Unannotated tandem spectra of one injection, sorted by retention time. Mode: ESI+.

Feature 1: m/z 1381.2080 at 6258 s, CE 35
579.6579:39 661.4923:100 662.3878:30 817.3064:55 826.3126:39 851.5397:26 898.3114:46 946.7244:55 1052.6698:90 1076.4978:90 1133.9314:42 1322.5620:62 1362.7078:33

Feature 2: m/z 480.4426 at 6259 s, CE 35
184.7948:10 195.0791:10 209.0762:9 252.2162:7 277.1482:13 280.2459:12 293.2905:9 309.3839:8 334.1757:9 337.2257:8 363.2925:14 364.1761:14 368.2216:8 376.0234:9 378.2564:7 379.3026:7 390.4708:12 392.3282:18 393.3999:6 406.2296:14 407.0899:11 416.9852:7 418.3357:20 420.2411:34 421.1037:11 422.4126:23 423.2915:17 424.3135:6 433.4354:7 434.2659:8 435.2482:20 436.5020:10 445.0345:11 449.1760:23 462.2462:100 463.2356:43

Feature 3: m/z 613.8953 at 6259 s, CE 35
239.2685:14 267.2630:13 293.1303:23 313.2624:13 325.1370:33 335.0748:13 340.3387:22 351.1401:21 367.2997:30 381.3312:21 383.2410:20 391.2849:14 421.3102:25 423.2139:16 425.3809:30 427.2133:14 439.1682:16 441.3907:44 464.9385:16 467.2194:22 481.2735:30 483.2866:21 495.4309:17 497.1337:26 507.3726:20 524.7726:16 525.4254:22 526.4651:14 539.3682:46 553.3063:48 555.4539:39 567.5366:16 569.5844:13 582.3255:17 595.2996:100 596.5157:45

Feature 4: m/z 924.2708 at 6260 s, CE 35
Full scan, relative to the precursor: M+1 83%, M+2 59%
321.2863:42 575.4374:22 593.7411:15 597.1017:48 617.6133:13 628.9564:28 632.6348:22 687.7731:33 690.2773:30 695.6704:17 699.8792:26 719.5765:31 767.5946:39 771.5658:46 779.3819:14 782.5424:24 789.8080:15 790.8756:83 795.8063:31 811.2854:18 837.6693:20 853.7219:25 857.3206:22 860.6462:32 862.8994:25 865.7983:66 867.6536:24 869.9386:18 877.2607:15 888.6785:15 893.2275:17 906.7628:28 907.8160:100 908.6060:51

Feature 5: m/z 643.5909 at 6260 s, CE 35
267.1861:12 297.1440:12 323.2220:11 351.4304:9 361.3558:11 363.3078:11 367.2074:18 377.2512:12 379.4180:14 383.2421:8 397.4614:8 411.2037:14 423.3871:9 455.3021:24 467.2297:9 481.3699:10 485.2803:10 487.3963:8 497.2812:15 511.4182:19 513.1602:22 527.1414:10 539.2071:21 541.2938:10 545.5436:10 555.3289:34 567.5634:9 569.3272:26 581.4409:15 583.4425:53 585.5692:98 597.5371:17 599.4564:30 611.4825:9 625.3961:100 626.3186:20

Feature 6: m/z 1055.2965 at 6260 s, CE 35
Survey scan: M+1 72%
405.1998:18 513.1595:15 541.4930:13 551.4608:12 587.1795:12 601.3118:34 615.7194:14 635.6504:18 645.7314:16 657.3291:12 669.3470:13 693.8275:12 699.7047:21 728.5117:14 755.4550:20 756.0631:14 785.8752:23 803.6522:34 815.9177:12 819.1356:14 867.7466:21 872.8204:15 885.4796:16 923.7333:13 949.6869:29 967.7678:25 968.7780:14 981.6967:12 995.6321:79 997.5834:25 1009.6985:17 1011.0740:12 1011.8992:63 1025.7966:15 1037.9171:100 1038.7898:17

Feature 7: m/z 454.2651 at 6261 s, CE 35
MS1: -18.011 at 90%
165.1140:6 171.0403:9 186.9873:5 229.0712:6 236.2230:6 250.2716:5 254.1916:9 281.2096:9 292.2399:12 294.0693:5 296.0469:7 306.0675:6 308.3354:7 309.3346:12 314.3510:9 319.3398:6 323.2360:10 348.2473:10 350.4122:5 352.3591:38 354.3887:6 364.0184:14 366.2838:18 370.2720:7 380.2228:15 382.0683:7 392.0392:18 394.3192:29 396.4086:15 398.3539:16 405.3517:18 408.2407:9 410.3875:11 423.2833:30 436.3595:100 437.2777:10

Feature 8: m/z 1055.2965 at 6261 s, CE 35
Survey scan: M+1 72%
309.3630:37 342.1802:28 354.8619:47 415.4651:21 488.5353:22 545.4608:28 607.5404:29 654.4752:55 655.7382:25 689.3937:23 724.1841:34 743.0649:29 754.5753:53 765.2014:29 834.7880:41 836.5365:29 844.3928:21 847.3843:17 854.8206:45 868.6909:41 870.7981:28 872.9365:18 881.2162:27 882.7335:18 889.3201:35 966.4358:23 968.5652:24 979.7233:28 983.4371:25 994.5580:100 996.9080:21 997.9879:57 1008.6245:34 1020.8684:17 1022.3096:17 1036.8604:52

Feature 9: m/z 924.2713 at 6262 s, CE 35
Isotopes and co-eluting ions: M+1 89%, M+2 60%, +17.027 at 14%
275.1751:45 439.8643:35 459.1785:33 472.3740:36 473.5554:50 538.2758:13 550.9779:37 589.7206:11 643.6050:27 661.0134:29 706.4313:17 711.3590:40 712.4870:68 714.9153:13 725.4992:33 727.7815:100 728.7093:54 733.8004:29 752.6666:22 769.9014:43 777.4714:29 797.1973:60 804.4597:22 806.8661:21 825.0124:13 826.5541:26 865.0883:17 865.8649:23 868.9705:16 882.9935:32 907.6011:34 908.4984:23

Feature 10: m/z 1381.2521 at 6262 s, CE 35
575.5529:74 612.2853:36 701.2975:37 770.5360:18 785.5526:27 810.1428:34 842.5594:16 896.0553:13 948.9532:33 952.0942:22 962.1396:63 1039.2646:27 1074.7350:49 1094.6246:31 1097.6672:100 1136.3818:50 1304.8021:28 1332.4265:24 1363.1323:17

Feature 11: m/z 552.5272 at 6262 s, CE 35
200.1645:13 269.3084:13 297.0342:16 343.3036:12 346.0791:19 364.2339:14 376.3177:11 379.2532:17 380.3635:35 394.4344:25 420.0923:49 420.9393:29 422.4286:10 434.3622:29 438.3441:22 446.6738:19 450.3232:13 451.7682:11 464.3871:19 465.2757:20 478.4576:13 489.4734:18 491.6659:40 492.4193:100 493.2686:11 494.2064:46 495.4478:32 496.3975:52 503.1845:25 506.5776:17 507.4664:18 517.2115:50 521.2026:45 522.2294:12 534.2944:85 535.2677:82

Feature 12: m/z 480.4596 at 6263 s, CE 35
195.1619:6 212.9501:7 241.1968:7 251.0644:10 287.2350:7 291.1360:6 295.2801:11 321.0852:7 321.9938:6 334.1985:10 336.2709:9 337.1861:8 338.2539:7 364.3523:9 366.2175:8 372.9066:9 376.0695:6 378.4164:7 392.3918:9 393.2147:9 406.2520:26 416.9731:10 418.3532:13 420.3910:32 421.3593:15 422.3156:22 423.3293:7 431.9861:10 435.0298:9 436.4136:12 437.1953:9 438.9437:9 445.3088:11 449.1773:11 462.3078:100 463.4922:42

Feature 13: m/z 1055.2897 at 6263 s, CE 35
407.2964:25 478.2661:31 506.3820:26 543.4794:23 547.3877:43 562.3737:22 577.1744:25 584.4869:24 591.6302:27 596.2447:29 600.5325:26 604.4808:34 606.7531:40 696.6520:30 737.6031:23 754.6394:23 803.4530:53 810.8007:42 854.4498:27 892.7834:22 901.8826:28 912.4407:45 924.9404:29 929.6140:42 936.7869:67 950.9673:57 966.9741:33 980.3657:52 994.7422:79 995.8955:22 996.9374:37 997.8418:52 1011.0239:55 1019.6699:24 1036.7046:95 1037.8801:100

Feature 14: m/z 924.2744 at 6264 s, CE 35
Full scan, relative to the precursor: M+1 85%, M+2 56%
319.2172:33 477.1729:11 541.5359:29 553.3922:15 557.5728:24 565.4843:35 638.8855:27 643.3221:29 657.5141:12 661.8651:30 682.2957:18 701.7045:10 725.5369:18 754.9049:36 797.0377:30 808.8726:49 810.2596:34 824.2597:23 837.2977:19 838.7418:13 851.3802:54 863.7503:23 864.6010:23 865.6658:55 866.6392:24 867.7144:32 868.8928:62 898.0613:35 907.7075:12 908.8337:100

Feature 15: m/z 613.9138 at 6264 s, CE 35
255.1120:19 263.2100:21 267.0200:15 293.3409:20 295.0464:21 309.1867:22 323.2265:16 325.2219:38 351.3119:16 365.2121:27 369.3168:19 379.2503:15 381.4096:20 391.3424:27 394.9349:20 411.2504:17 423.3395:28 425.2206:35 427.2829:25 439.2971:17 441.2220:25 453.3450:19 469.4445:14 481.1832:25 483.1863:46 497.4377:35 525.4211:62 539.3617:43 553.3770:100 555.3260:21 567.4968:19 569.3613:37 570.4825:14 581.3300:17 595.4921:63 596.3575:32

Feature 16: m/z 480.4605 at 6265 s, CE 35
195.1867:7 251.1832:8 253.1062:8 267.1437:14 293.0011:12 293.8575:6 297.3000:9 307.1800:6 333.2818:9 349.2930:6 350.1377:16 363.4133:6 379.2025:6 381.4704:9 392.3792:38 393.2790:11 405.9368:16 413.1622:11 417.2329:8 418.4727:9 420.3943:53 421.3673:6 422.3638:31 423.1705:9 426.4587:8 427.0916:8 428.9567:12 431.2206:17 434.3015:13 435.2907:7 436.3889:7 444.4456:24 445.2904:8 448.9452:15 462.3557:100 463.3001:33

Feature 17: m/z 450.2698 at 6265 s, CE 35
198.0388:10 210.1444:5 236.0229:5 265.0783:8 267.3017:5 291.9713:15 302.2234:10 308.2859:9 311.6774:5 331.2651:8 333.3958:12 334.7965:11 336.2820:10 346.3698:13 348.1264:8 349.2546:8 351.3128:12 352.2515:7 357.3992:10 360.3944:9 362.2902:38 388.3334:14 389.7763:22 390.4482:33 391.4683:17 392.4687:40 393.3914:18 403.1162:8 404.3040:25 405.8722:8 415.2053:6 420.3204:8 422.3860:6 431.6832:42 432.3508:100 433.5025:5

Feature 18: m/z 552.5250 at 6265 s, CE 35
267.1759:13 281.2389:15 324.3823:13 329.1001:14 337.0999:12 344.7894:12 346.0717:13 364.1991:12 378.3132:21 404.3342:28 407.7903:13 419.0962:17 420.1327:14 434.2884:12 436.3953:24 437.4323:15 463.3324:13 464.3289:47 465.2610:29 478.3751:16 485.4214:13 491.2394:12 492.3547:98 493.4455:13 494.3547:69 495.0591:23 495.6656:12 496.3283:51 503.4825:43 506.0367:16 507.3708:16 509.2180:12 516.4885:16 521.2574:29 534.5086:100 535.4983:55

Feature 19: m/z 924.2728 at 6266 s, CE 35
488.3596:5 551.7701:11 599.5323:11 617.5978:24 643.6618:6 702.5010:17 712.7884:7 753.9056:10 754.7021:10 768.4628:15 771.6517:14 825.1354:5 837.6074:16 838.9647:33 864.6718:5 872.2247:8 879.8006:25 881.1053:6 883.1647:22 889.5557:13 890.8408:24 891.8940:9 898.0243:12 907.6325:33 908.2731:5 908.8952:100

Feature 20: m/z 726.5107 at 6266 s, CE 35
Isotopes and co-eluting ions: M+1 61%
308.1886:16 358.9182:23 395.4673:19 434.4548:12 438.2345:15 439.3939:16 459.3453:19 501.0564:12 508.3315:17 536.2401:32 561.3452:18 564.3281:14 565.3621:16 577.7755:12 581.9676:13 590.4692:14 596.3677:13 605.4312:18 610.5172:13 622.0627:15 624.4153:30 625.1865:17 638.3007:15 639.2346:13 647.1802:28 648.0859:13 652.6135:15 664.6709:16 666.6569:27 677.1788:19 682.5988:15 683.4322:26 695.0922:100 707.8628:59 708.7413:49 709.3796:16

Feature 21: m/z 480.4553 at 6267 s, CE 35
165.1394:20 168.9376:11 188.1856:8 239.1091:8 250.8044:9 276.9306:11 292.3215:11 296.1133:17 319.8417:17 334.3649:8 338.3254:9 350.2730:11 351.2020:12 356.3432:8 361.2790:8 366.3416:12 378.4115:20 380.9585:9 392.1284:42 393.2021:19 406.1580:21 413.2430:11 417.7405:11 419.7025:17 421.3851:22 422.3425:28 423.3106:21 431.1992:17 434.5179:29 435.2583:20 438.4017:8 444.5127:34 445.3131:7 451.3970:8 462.3463:100 463.2457:34

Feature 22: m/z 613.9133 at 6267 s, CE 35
251.0655:19 283.2390:30 295.3208:19 307.2298:23 309.2266:37 311.2340:27 325.2470:20 327.1956:27 335.3906:26 337.0097:19 339.3635:26 363.1475:23 367.2611:58 369.2434:25 381.1119:35 399.3907:18 409.0674:32 425.3436:48 427.2321:19 439.3130:30 441.1599:50 467.2926:21 481.3007:65 483.1414:46 495.0611:24 499.2537:19 501.5363:24 525.4238:53 539.4769:50 550.7916:18 553.5502:100 555.4706:85 564.2010:28 567.4379:24 569.3774:19 595.3708:88

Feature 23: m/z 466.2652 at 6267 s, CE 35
139.0682:5 189.1598:5 206.2006:6 207.0401:8 218.9751:22 221.0117:7 226.8613:6 238.9628:10 252.8817:8 261.2348:10 266.2723:8 267.3303:5 278.0243:8 279.2999:6 319.1615:6 327.2415:7 334.2197:10 339.1473:7 348.3666:12 352.7179:12 363.2900:8 366.4486:7 378.4426:9 391.2334:6 392.2401:17 404.9151:18 406.3369:54 407.3116:46 408.2801:21 419.0997:7 421.1667:11 430.9666:13 435.2513:10 447.4289:25 448.3877:100 449.2682:7

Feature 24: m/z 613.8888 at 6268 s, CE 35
255.0513:24 295.1396:17 307.2947:23 323.2866:22 337.3252:15 339.3787:15 351.1852:17 353.3032:14 356.1098:11 357.8490:15 365.0450:16 367.2947:51 409.1577:16 421.2610:23 423.0193:16 437.2693:25 441.2476:15 465.3251:19 467.2827:13 481.3146:20 483.2230:41 499.2215:14 513.3988:14 525.3088:35 539.4283:33 541.4274:12 551.4694:12 553.4916:67 555.3050:36 564.2424:25 569.3599:17 570.4545:14 579.3587:12 581.6497:14 595.3477:100 596.3983:20

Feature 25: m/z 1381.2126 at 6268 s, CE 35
625.8752:100 699.5458:45 747.0199:85 758.1194:36 770.2424:87 813.4909:36 858.4506:43 870.5679:80 951.1621:57 1008.9106:34 1078.8943:53 1182.7568:23 1279.0605:36 1293.5305:43 1336.8977:92

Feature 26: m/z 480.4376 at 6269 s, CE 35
138.8847:7 180.9328:11 218.1624:7 219.2534:7 263.1451:7 283.2617:6 290.2132:8 306.3056:11 319.1623:8 326.2036:7 333.2581:8 335.4009:6 349.3778:8 365.2677:14 366.4241:12 377.3724:6 379.2383:7 390.9305:9 392.3149:10 403.8004:6 406.4074:15 416.6651:6 419.2218:9 420.2289:69 421.1320:15 422.2599:43 423.6898:7 424.4673:9 427.0038:6 429.1935:7 434.2030:7 434.8851:6 444.3008:17 448.7604:13 462.2858:100 463.1430:28

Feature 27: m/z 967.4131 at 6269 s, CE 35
333.2598:5 421.4039:5 446.7292:14 517.3464:4 537.4907:5 567.7539:5 578.4321:7 601.3730:6 645.5811:5 666.5063:6 676.6547:11 693.3465:6 716.7031:11 734.6939:10 737.8734:8 750.5941:11 782.0526:4 793.8615:12 798.4445:16 822.4648:10 837.7009:10 848.3050:19 863.2740:24 864.9877:9 877.8821:14 879.2980:10 893.2541:26 904.6863:23 906.6768:12 908.7477:40 918.5320:9 930.6179:16 946.9002:9 948.7075:14 949.8980:100 963.5810:9

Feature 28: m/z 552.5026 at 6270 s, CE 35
281.1510:20 289.1821:19 295.2641:32 299.2491:12 308.3084:13 338.3461:14 339.2506:17 352.8599:18 362.3243:15 366.4193:13 380.4291:30 391.3028:12 392.1351:13 392.8406:17 394.4673:13 420.3964:17 422.2239:12 448.3913:19 462.2167:13 463.2980:25 464.3143:34 465.5525:31 471.5477:17 474.4742:18 478.1095:49 492.3636:85 493.4322:16 494.3433:45 495.5281:45 496.3939:81 503.0213:26 503.7222:14 505.7726:15 521.2177:28 534.1974:100 535.1830:93

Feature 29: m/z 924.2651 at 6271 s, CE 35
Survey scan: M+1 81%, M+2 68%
419.2954:71 447.6680:86 461.3588:75 549.0316:33 593.2056:30 617.0350:54 649.2217:37 667.3745:68 724.4576:44 779.6285:47 796.9318:97 805.4061:99 817.6661:41 818.2795:51 821.4246:38 836.6014:100 863.8856:33 865.6271:73 866.7007:79 879.6342:40 881.2414:78 888.4849:23 896.6409:40 906.7961:40

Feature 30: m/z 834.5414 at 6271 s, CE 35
313.3619:100 337.2039:37 347.6666:8 452.3977:11 539.2260:55 540.3450:8 558.5396:7 562.6526:12 563.3840:27 573.5521:17 575.5700:80 576.5661:7 583.2592:13 590.2542:20 593.4368:10 604.5422:11 632.4901:9 643.7473:7 676.6736:7 679.7143:11 716.7179:8 718.4351:14 722.4412:18 736.6169:7 747.4926:11 748.5244:26 758.6776:9 769.3760:6 776.4455:30 786.5850:7 790.4391:7 792.4746:7 801.3222:26 818.1612:26 818.9500:36 819.6596:18

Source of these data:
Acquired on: LTQ-FT (Thermo Fisher Scientific)
Sample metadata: blank injection
Study: LC-MS analysis of parsley
Accession: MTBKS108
